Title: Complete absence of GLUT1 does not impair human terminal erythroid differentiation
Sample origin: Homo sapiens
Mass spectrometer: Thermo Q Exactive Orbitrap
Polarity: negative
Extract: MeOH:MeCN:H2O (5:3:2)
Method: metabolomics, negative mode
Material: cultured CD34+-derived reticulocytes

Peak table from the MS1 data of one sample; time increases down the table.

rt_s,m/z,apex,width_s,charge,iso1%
116,269.2122,1.4e4,3,-,-
116,265.1806,1.3e4,2,-,-
116,556.3175,1.1e4,2,-,-
116,583.3371,9.2e3,3,-,-
117,457.2442,4.0e4,2,-,-
117,474.2341,3.9e4,1,-,-
117,407.1872,2.9e4,3,-,-
117,367.2156,2.8e4,2,-,-
117,447.2153,2.6e4,2,-,-
117,209.1539,2.6e4,3,-,-
117,535.3053,2.3e4,4,-,-
117,270.2073,1.8e4,3,-,-
117,439.1250,1.6e4,2,-,-
117,350.2103,1.1e4,2,-,-
117,373.2415,9.0e3,13,-,-
117,303.2000,8.6e3,2,-,-
117,419.2470,8.1e3,11,-,-
117,217.8532,7.1e3,8,-,-
117,463.1606,5.7e3,2,-,-
117,351.1342,7.1e4,2,-,-
117,393.1011,6.2e4,2,-,-
117,375.1787,5.2e4,2,-,-
117,377.1371,4.5e4,2,-,-
117,353.1315,2.1e4,2,-,-
117,343.2127,2.0e4,2,-,-
117,482.2543,1.9e4,7,2,58
117,367.1084,1.8e4,2,-,-
117,638.3315,1.3e4,2,-,-
117,247.1699,5.9e4,2,1,20
117,387.2861,3.2e4,2,-,-
117,235.1699,1.2e4,2,-,-
118,381.2315,6.7e4,2,-,-
118,351.0343,4.3e4,2,-,-
118,353.2156,2.5e4,2,-,-
118,417.2105,2.3e4,2,-,-
118,373.0450,2.0e4,4,-,-
118,746.5540,1.8e4,10,-,-
118,291.1599,1.7e4,4,-,-
118,345.1470,1.5e4,3,-,-
118,678.3616,1.5e4,3,-,-
118,303.2328,1.3e4,2,-,-
118,285.1705,9.4e3,4,-,-
118,839.6004,7.9e3,9,-,-
118,845.5660,6.3e3,3,-,-
118,497.1286,5.0e3,5,-,-
118,315.0578,6.2e4,2,-,-
118,255.0791,5.9e4,2,-,-
118,305.0669,5.3e4,2,-,-
118,321.2105,4.2e4,2,-,-
118,351.2197,3.1e4,2,-,-
118,608.3205,2.8e4,2,-,-
118,469.2828,2.0e4,2,-,-
118,815.5554,8.4e3,12,-,-
119,622.3362,6.3e4,2,1,44
119,160.9343,5.5e4,6,-,-
119,267.1139,2.9e4,2,-,-
119,229.1804,2.3e4,3,-,-
119,856.5978,6.4e3,3,-,-
119,192.0656,6.6e4,2,1,12
119,277.1442,3.7e4,2,-,-
119,473.4024,2.9e4,2,-,-
119,650.3672,2.6e4,3,-,-
119,311.1173,1.8e4,13,-,-
119,852.5760,1.5e4,10,-,-
119,719.5343,1.2e4,11,-,-
119,481.3003,1.0e4,4,-,-
119,371.2257,8.8e3,22,-,-
119,736.5247,6.3e3,4,-,-
120,271.1910,2.7e4,2,-,-
120,193.0861,2.7e4,3,-,-
120,299.1859,2.6e4,2,-,-
120,237.1493,7.6e3,17,-,-
120,122.9742,6.9e3,4,-,-
120,895.5068,6.6e3,4,-,-
120,792.5266,4.7e3,3,-,-
120,275.0361,5.6e4,2,-,-
120,854.5913,5.5e4,7,1,41
120,840.5737,4.3e4,8,1,49
120,74.9879,3.3e4,1,-,-
120,213.0548,2.9e4,2,-,-
120,554.3456,2.9e4,2,-,-
120,775.5971,2.2e4,6,1,35
120,782.4974,1.7e4,7,1,47
120,687.5465,1.6e4,6,-,-
120,843.5510,1.6e4,11,-,-
120,794.5690,1.5e4,4,-,-
120,784.5125,1.5e4,8,-,-
120,819.5516,1.4e4,10,-,-
120,806.4973,1.3e4,5,-,-
120,733.5503,1.3e4,7,-,-
120,315.0750,1.1e4,3,-,-
120,773.5818,1.1e4,9,-,-
120,864.5756,1.1e4,4,-,-
120,825.5477,9.7e3,6,-,-
120,871.5823,9.2e3,6,-,-
120,409.2624,8.4e3,5,-,-
120,863.5610,8.2e3,3,-,-
120,221.0486,7.5e3,2,-,-
120,445.1384,6.4e3,8,-,-
120,794.5327,6.0e3,5,-,-
120,748.5284,5.4e4,15,-,-
120,745.5507,4.4e4,10,-,-
120,764.5557,3.7e4,6,1,35
120,742.5391,3.6e4,16,-,-
120,249.1857,3.6e4,2,-,-
120,860.5439,3.4e4,6,1,41
120,832.5110,3.3e4,11,1,58
120,786.5313,2.9e4,8,1,41
120,812.5811,2.7e4,3,1,48
120,314.0780,2.6e4,2,-,-
120,800.5445,2.4e4,2,1,44
120,789.5480,2.3e4,2,1,34
120,830.4974,2.2e4,6,1,54
120,249.1125,2.2e4,1,-,-
120,760.5131,2.1e4,5,1,46
120,277.0332,2.1e4,2,-,-
120,856.5043,2.1e4,2,-,-
120,838.5972,2.1e4,7,-,-
120,379.2159,2.0e4,2,-,-
120,910.4538,2.0e4,7,1,52
120,307.1549,1.8e4,2,-,-
120,844.5575,1.7e4,4,-,-
120,150.0079,1.7e4,2,-,-
120,832.6068,1.7e4,6,-,-
120,383.1746,1.6e4,13,-,-
120,429.1798,1.6e4,15,-,-
120,866.5901,1.5e4,2,-,-
120,155.1065,1.5e4,3,-,-
120,237.1127,1.4e4,2,-,-
120,738.5403,1.4e4,11,-,-
120,850.5598,1.4e4,5,-,-
120,790.5958,1.3e4,10,-,-
120,775.5474,1.3e4,14,-,-
120,739.5366,1.2e4,11,-,-
120,582.3774,1.2e4,10,-,-
120,763.5929,1.1e4,5,-,-
120,741.5269,1.0e4,3,-,-
120,173.0807,1.0e4,5,-,-
120,759.5660,1.0e4,12,-,-
120,745.1384,9.6e3,21,-,-
120,853.5787,9.5e3,9,-,-
120,421.2625,9.4e3,11,-,-
120,430.1809,8.7e3,5,-,-
120,793.5592,8.4e3,3,-,-
120,341.2513,8.1e3,7,-,-
120,788.5803,7.6e3,2,-,-
120,162.9126,6.2e3,3,-,-
120,448.1676,6.0e3,6,-,-
120,118.0283,5.2e3,3,-,-
120,371.0836,4.9e3,4,-,-
121,177.0910,2.7e4,2,-,-
121,788.5455,2.6e4,8,-,-
121,283.1914,1.7e4,4,-,-
121,251.1647,1.6e4,4,-,-
121,726.5442,8.8e3,6,-,-
121,753.5620,8.6e3,9,-,-
121,136.8616,6.0e3,3,-,-
121,349.2018,2.8e4,2,-,-
121,797.5165,2.2e4,7,-,-
121,824.5442,1.7e4,9,-,-
121,854.4986,1.5e4,8,1,76
121,295.1088,1.1e4,2,-,-
121,858.5251,8.4e3,4,-,-
121,869.6106,7.5e3,3,-,-
121,888.5758,6.9e3,2,-,-
121,87.0431,6.8e3,2,-,-
121,347.0935,6.7e3,8,-,-
121,255.1600,6.2e3,2,-,-
122,173.0444,7.1e3,9,-,-
122,241.1441,6.5e4,2,-,-
122,287.1862,2.3e4,2,-,-
122,197.1538,1.9e4,2,-,-
122,411.2359,1.1e4,4,-,-
123,263.1650,4.7e4,2,-,-
123,243.1961,3.7e4,2,-,-
123,154.0623,1.4e4,2,-,-
123,447.0637,1.2e4,3,-,-
123,219.1748,1.1e4,2,-,-
123,225.0071,9.2e3,2,-,-
123,313.1653,7.2e3,3,-,-
123,507.1902,5.6e3,3,-,-
123,227.1647,6.4e4,5,1,19
123,258.0517,4.2e4,2,-,-
123,796.5134,2.9e4,7,-,-
123,191.1068,2.8e4,4,-,-
123,219.1020,2.6e4,2,-,-
123,357.1226,2.4e4,14,-,-
123,207.1382,1.6e4,5,-,-
123,718.5296,1.2e4,16,-,-
123,243.0844,1.1e4,2,-,-
123,856.5994,8.8e3,3,-,-
123,820.5516,6.2e3,3,-,-
124,241.1805,5.5e4,5,-,-
124,311.2227,3.4e4,3,1,16
124,285.2069,3.3e4,2,-,-
124,267.1137,3.0e4,2,-,-
124,359.2621,1.6e4,20,-,-
124,279.2326,1.3e4,8,-,-
124,169.1223,8.0e3,5,-,-
124,390.2763,7.4e3,5,-,-
